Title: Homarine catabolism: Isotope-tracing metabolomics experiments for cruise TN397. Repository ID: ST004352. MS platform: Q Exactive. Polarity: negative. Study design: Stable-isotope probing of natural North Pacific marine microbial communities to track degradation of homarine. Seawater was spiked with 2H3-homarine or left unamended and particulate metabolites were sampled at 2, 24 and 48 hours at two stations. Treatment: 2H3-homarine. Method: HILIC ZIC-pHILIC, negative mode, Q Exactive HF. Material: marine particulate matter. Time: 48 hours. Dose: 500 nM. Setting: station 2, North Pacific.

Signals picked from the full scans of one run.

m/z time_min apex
258.9211 8.81 5.2e4
195.0439 8.81 5.0e4
247.0606 8.84 7.5e4
160.0972 8.84 5.4e4
210.9313 8.87 3.8e5
72.9419 8.87 3.4e5
61.0019 8.87 1.3e5
152.0014 8.87 8.2e4
138.0298 8.87 5.4e4
110.0430 8.87 4.6e4
211.9309 8.87 4.5e4
119.0604 8.89 5.2e4
148.0620 8.89 4.7e4
155.0106 8.90 9.0e4
101.0233 8.90 7.8e4
132.8668 8.90 6.8e4
122.0349 8.92 2.8e5
107.0369 8.92 8.5e4
61.0271 8.92 6.5e4
137.0459 8.92 6.5e4
158.0463 8.92 6.5e4
216.0889 8.92 6.4e4
96.9200 8.92 5.2e4
73.0157 8.92 5.0e4
225.0891 8.92 4.8e4
164.0457 8.92 4.8e4
214.0810 8.92 4.6e4
94.0035 8.92 4.6e4
196.0741 8.93 8.4e4
215.0094 8.93 5.0e4
165.0774 8.93 4.8e4
155.9103 8.93 4.6e4
157.0053 8.93 4.6e4
76.9868 8.95 3.3e5
172.0276 8.95 1.2e5
186.0433 8.95 4.9e4
61.0166 8.96 5.1e5
288.9090 8.96 7.4e4
96.9208 8.96 5.9e4
152.0285 8.96 5.5e4
